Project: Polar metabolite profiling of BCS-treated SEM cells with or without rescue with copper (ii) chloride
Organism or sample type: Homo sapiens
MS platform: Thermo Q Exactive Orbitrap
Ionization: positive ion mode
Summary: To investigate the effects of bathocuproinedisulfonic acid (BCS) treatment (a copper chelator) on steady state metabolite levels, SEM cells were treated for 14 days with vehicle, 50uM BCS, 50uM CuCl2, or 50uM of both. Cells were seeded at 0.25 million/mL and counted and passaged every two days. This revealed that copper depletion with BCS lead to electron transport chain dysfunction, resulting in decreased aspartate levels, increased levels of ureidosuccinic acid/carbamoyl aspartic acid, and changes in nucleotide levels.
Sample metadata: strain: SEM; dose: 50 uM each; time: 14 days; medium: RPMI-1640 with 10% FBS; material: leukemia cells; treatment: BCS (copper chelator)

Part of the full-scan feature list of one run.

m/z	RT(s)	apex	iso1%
391.051	872	6.7e4	-
197.101	873	6.7e5	-
184.130	873	5.2e5	-
207.109	873	3.4e5	-
138.105	873	3.1e5	-
116.071	873	2.8e5	-
219.083	873	2.5e5	-
621.314	873	1.8e5	-
710.215	873	1.6e5	-
157.108	873	1.1e5	-
828.084	873	1.0e5	-
270.115	873	7.2e4	-
215.164	873	6.5e4	-
175.125	875	3.0e5	-
70.065	875	2.4e5	-
229.091	875	1.4e5	-
175.131	875	1.1e5	-
263.104	875	7.8e4	-
252.997	875	7.7e4	-
179.091	875	7.7e4	-
204.123	875	6.4e4	-
827.917	876	1.4e5	-
175.113	878	4.6e5	-
185.120	878	2.2e5	-
710.359	878	1.0e5	-
159.113	878	7.8e4	-
621.188	879	9.6e4	-
172.097	887	1.0e5	-
163.071	898	9.6e4	-
189.135	901	2.4e5	-
322.909	908	1.0e5	-
278.902	919	6.6e4	-
152.047	930	7.1e5	-
146.092	930	5.8e5	-
202.180	930	3.4e5	-
83.060	930	2.8e5	-
129.066	931	1.8e5	-
712.071	931	8.3e4	-
827.918	931	7.6e4	-
396.914	934	1.1e5	-
714.556	937	8.2e4	-
621.314	939	1.3e5	-
391.959	945	1.0e5	-
400.886	945	9.6e4	-
188.128	948	8.2e4	-
621.565	950	8.5e4	-
200.128	951	7.0e4	-
313.175	954	6.7e4	-
712.357	956	1.0e5	-
113.071	957	2.4e5	-
161.096	962	7.4e4	-
174.112	962	6.4e4	-
173.117	963	8.0e4	-
365.205	963	7.3e4	-
621.189	969	8.1e4	-
709.929	971	2.0e5	-
436.340	971	7.8e4	-
261.121	971	6.4e4	-
172.133	973	6.0e5	10
214.091	973	4.7e5	-
190.107	973	1.3e5	-
198.112	973	9.8e4	-
276.195	973	9.4e4	-
142.086	973	8.8e4	-
169.133	973	8.2e4	-
250.988	973	7.2e4	-
315.174	974	7.0e5	24
194.085	974	1.4e5	-
250.051	974	1.3e5	-
383.216	974	1.1e5	-
252.159	974	9.0e4	-
147.080	974	8.2e4	-
214.099	974	8.0e4	-
212.087	974	7.2e4	-
171.102	977	6.5e4	-
828.085	979	8.3e4	84
254.175	980	6.6e4	-
206.113	982	1.8e5	-
241.154	982	1.2e5	-
236.124	982	1.2e5	-
277.179	982	7.8e4	-
712.071	982	7.2e4	-
234.149	983	1.0e5	-
119.082	983	7.4e4	-
213.098	988	7.2e5	-
168.138	988	1.9e5	-
198.124	988	7.2e4	-
170.117	989	1.1e5	-
169.122	989	9.9e4	-
156.102	989	8.2e4	-
200.164	989	7.9e4	-
127.075	989	6.9e4	-
144.077	1000	1.4e5	-
162.087	1005	2.1e5	-
518.256	1006	6.6e4	-
176.103	1009	5.1e5	7
274.994	1023	1.2e5	-
146.092	1025	5.5e5	-
270.148	1025	3.3e5	12
367.092	1025	7.9e4	-
441.269	1025	7.0e4	-
375.936	1029	1.4e5	-
346.981	1031	8.4e4	-
233.967	1035	1.4e5	-
257.967	1039	1.1e5	-
311.944	1043	1.7e5	-
164.103	1048	6.3e5	6
378.899	1051	1.1e5	-
352.920	1052	1.1e5	-
351.936	1057	2.1e5	-
210.100	1057	6.8e4	-
449.336	1059	1.0e5	-
477.367	1059	6.9e4	-
461.357	1059	6.8e4	-
197.017	1065	1.5e5	-
274.944	1066	1.5e5	-
166.090	1068	7.8e4	-
440.942	1068	7.2e4	-
135.076	1069	1.5e5	-
452.880	1069	1.4e5	25
174.001	1071	1.1e5	-
244.932	1071	6.6e4	-
119.040	1074	1.4e5	-
161.050	1079	1.8e5	-
374.902	1082	3.5e5	-
198.001	1082	2.3e5	-
297.959	1082	1.1e5	-
143.040	1085	4.1e5	-
273.960	1085	9.2e4	-
418.892	1085	6.6e4	-
438.840	1086	1.1e5	-
120.024	1089	1.1e5	-
378.873	1089	9.3e4	-
422.864	1089	7.9e4	-
144.927	1091	4.0e5	-
296.925	1091	2.3e5	-
202.934	1091	6.8e4	-
218.949	1092	1.2e5	-
362.897	1092	1.0e5	-
119.085	1100	7.2e4	-
401.986	1101	8.7e4	-
304.247	1103	1.8e5	-
405.198	1103	8.6e4	-
158.165	1104	3.4e5	-
484.894	1104	2.8e5	-
331.001	1104	2.4e5	-
217.104	1104	2.2e5	-
452.320	1104	1.3e5	-
121.086	1104	7.0e4	-
84.963	1106	1.5e5	-
266.172	1106	1.3e5	-
136.022	1107	5.7e5	-
447.346	1107	4.0e5	-
442.899	1107	2.4e5	-
441.296	1107	2.2e5	-
128.939	1107	2.0e5	-
177.054	1107	1.9e5	-
762.756	1107	1.8e5	-
352.899	1107	1.8e5	-
462.145	1107	1.7e5	-
268.893	1107	1.7e5	-
571.346	1107	1.6e5	-
418.960	1107	1.3e5	-
79.021	1107	1.3e5	-
235.169	1107	1.1e5	-
497.855	1109	6.4e5	-
403.884	1109	5.0e5	-
320.903	1109	3.0e5	-
128.941	1109	2.9e5	-
739.308	1109	2.8e5	131
686.825	1109	2.7e5	-
624.326	1109	2.6e5	-
213.146	1109	2.2e5	-
302.904	1109	1.7e5	-
112.112	1109	1.7e5	-
70.753	1109	1.1e5	-
79.646	1109	1.1e5	-
210.943	1109	9.8e4	-
91.420	1109	9.4e4	-
895.779	1110	7.4e5	-
778.823	1110	6.7e5	-
234.908	1110	6.1e5	-
274.898	1110	4.8e5	-
740.780	1110	4.1e5	-
128.944	1110	4.1e5	-
625.783	1110	3.9e5	-
854.287	1110	3.5e5	-
292.920	1110	3.2e5	-
129.667	1110	3.1e5	-
404.885	1110	3.1e5	-
554.811	1110	3.0e5	-
128.245	1110	2.9e5	-
128.970	1110	2.8e5	-
527.886	1110	2.6e5	-
572.802	1110	2.5e5	-
644.836	1110	2.4e5	-
946.785	1110	2.2e5	-
359.895	1110	2.2e5	-
750.794	1110	2.1e5	-
719.298	1110	2.1e5	-
